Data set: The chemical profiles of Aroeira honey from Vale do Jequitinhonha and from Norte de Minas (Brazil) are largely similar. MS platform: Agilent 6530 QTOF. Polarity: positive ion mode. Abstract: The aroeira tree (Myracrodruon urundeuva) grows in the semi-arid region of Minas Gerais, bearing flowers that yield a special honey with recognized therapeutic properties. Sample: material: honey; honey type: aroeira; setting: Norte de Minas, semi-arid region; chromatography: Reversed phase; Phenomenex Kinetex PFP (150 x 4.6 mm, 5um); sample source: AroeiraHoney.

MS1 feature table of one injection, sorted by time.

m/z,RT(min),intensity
425.171,10.96,1.7e3
360.135,10.96,1.5e3
244.936,10.97,1.8e3
319.082,10.98,5.0e3
325.099,10.98,3.5e3
403.190,10.98,1.9e3
219.094,10.98,1.9e3
344.132,10.98,1.9e3
360.108,10.98,1.8e3
215.102,10.98,1.5e3
177.086,10.98,1.4e3
280.153,10.98,1.3e3
126.964,10.98,1.3e3
329.165,10.99,3.0e3
453.198,10.99,2.6e3
245.112,10.99,2.5e3
112.951,10.99,1.9e3
116.971,10.99,1.6e3
471.179,10.99,1.6e3
179.102,10.99,1.5e3
283.109,10.99,1.4e3
205.080,10.99,1.3e3
109.065,10.99,1.3e3
151.071,10.99,1.2e3
409.088,10.99,1.2e3
351.092,10.99,3.6e3
395.156,10.99,1.6e3
227.107,10.99,1.5e3
233.117,10.99,1.4e3
162.109,10.99,1.2e3
203.101,11.00,2.4e3
197.113,11.00,2.3e3
409.175,11.00,1.2e3
241.065,11.00,1.2e3
163.109,11.01,3.1e3
241.939,11.01,2.5e3
135.076,11.01,2.3e3
475.321,11.01,1.5e3
282.072,11.01,1.3e3
144.097,11.01,1.3e3
245.075,11.01,1.2e3
306.130,11.02,5.4e3
129.098,11.02,2.1e3
360.140,11.02,1.6e3
349.173,11.02,1.3e3
348.081,11.03,1.5e3
133.923,11.04,1.8e3
338.156,11.04,1.7e3
201.119,11.04,1.5e3
371.163,11.04,4.7e3
347.080,11.05,4.0e3
247.126,11.05,2.4e3
323.137,11.06,2.4e3
347.165,11.06,1.4e3
268.114,11.07,1.6e3
112.954,11.07,1.5e3
376.126,11.07,1.3e3
274.170,11.07,1.2e3
186.144,11.08,1.6e3
201.116,11.09,1.3e3
147.075,11.09,1.3e3
397.136,11.09,3.8e3
363.110,11.09,1.5e3
351.130,11.09,1.3e3
365.110,11.10,3.1e3
387.093,11.10,2.1e3
155.102,11.10,2.0e3
403.122,11.10,1.7e3
261.125,11.10,1.2e3
401.111,11.11,3.4e3
521.268,11.11,2.6e3
102.124,11.11,2.4e3
299.137,11.11,1.6e3
183.100,11.11,1.6e3
109.069,11.11,1.5e3
407.124,11.12,2.3e3
281.065,11.12,2.1e3
203.100,11.12,1.8e3
472.156,11.12,1.7e3
201.074,11.12,1.5e3
317.153,11.12,1.3e3
163.107,11.13,2.6e3
217.046,11.13,1.8e3
299.127,11.13,1.4e3
114.946,11.13,1.2e3
167.032,11.13,1.2e3
327.140,11.14,3.6e3
247.081,11.14,2.7e3
119.082,11.14,1.8e3
344.145,11.15,2.3e3
201.077,11.15,1.7e3
420.198,11.15,1.7e3
409.171,11.15,1.5e3
341.149,11.15,1.3e3
268.114,11.15,1.9e3
178.045,11.15,1.2e3
245.126,11.15,1.2e3
123.112,11.16,2.8e3
340.174,11.16,2.4e3
549.212,11.16,1.8e3
348.158,11.16,1.4e3
280.152,11.16,1.4e3
141.954,11.16,1.3e3
449.196,11.17,5.0e3
657.364,11.17,3.1e3
415.125,11.17,2.3e3
109.024,11.17,2.3e3
287.143,11.17,2.1e3
371.125,11.17,1.5e3
376.231,11.17,1.4e3
293.125,11.18,4.5e3
413.118,11.18,3.4e3
321.123,11.18,2.6e3
169.118,11.18,2.5e3
133.097,11.18,2.1e3
198.123,11.18,1.4e3
134.888,11.18,1.2e3
151.107,11.19,5.5e3
553.280,11.19,4.2e3
331.172,11.19,2.7e3
370.131,11.19,2.0e3
265.093,11.20,2.9e3
331.170,11.20,2.3e3
269.130,11.20,1.4e3
399.145,11.20,1.3e3
268.109,11.20,1.3e3
141.087,11.20,1.3e3
291.115,11.20,1.3e3
229.138,11.20,1.2e3
459.159,11.20,1.2e3
311.106,11.20,1.2e3
501.183,11.20,2.8e3
329.159,11.20,2.7e3
305.061,11.20,2.0e3
311.142,11.20,1.8e3
328.113,11.20,1.7e3
363.107,11.20,1.4e3
294.128,11.20,1.2e3
209.149,11.21,3.3e3
251.084,11.21,3.0e3
347.164,11.21,2.4e3
149.091,11.21,1.7e3
565.219,11.21,1.7e3
153.086,11.21,1.6e3
182.186,11.21,1.5e3
348.116,11.21,1.4e3
393.185,11.21,1.3e3
403.133,11.21,1.2e3
139.070,11.21,1.2e3
335.097,11.22,3.0e3
268.060,11.22,1.2e3
243.155,11.23,3.1e3
160.987,11.23,2.5e3
279.155,11.24,1.6e3
371.164,11.25,3.5e3
123.094,11.25,3.2e3
303.140,11.25,1.4e3
273.216,11.25,1.2e3
135.039,11.26,2.4e3
111.087,11.26,1.3e3
111.007,11.26,1.3e3
365.107,11.26,1.2e3
161.054,11.27,1.8e3
377.145,11.27,1.3e3
331.111,11.27,1.3e3
274.169,11.27,1.2e3
113.960,11.28,2.2e3
313.167,11.28,1.4e3
109.068,11.28,1.3e3
427.094,11.28,1.2e3
245.077,11.28,1.2e3
128.947,11.29,2.4e3
430.146,11.29,2.2e3
239.121,11.29,2.1e3
211.063,11.29,1.8e3
114.087,11.29,1.3e3
109.097,11.30,5.5e3
201.120,11.30,1.6e3
329.169,11.31,2.4e3
565.214,11.31,2.2e3
253.101,11.31,1.7e3
153.128,11.31,1.5e3
167.031,11.31,1.5e3
446.168,11.31,1.5e3
211.128,11.32,2.2e3
365.104,11.33,1.5e3
285.120,11.33,1.5e3
180.099,11.33,1.2e3
393.294,11.34,2.3e3
253.104,11.34,1.2e3
300.082,11.35,2.6e3
271.147,11.35,1.9e3
373.181,11.36,1.8e3
149.054,11.36,1.6e3
150.126,11.36,1.5e3
118.914,11.36,2.0e3
133.058,11.36,1.5e3
153.124,11.36,1.5e3
455.178,11.37,5.0e3
362.187,11.37,3.2e3
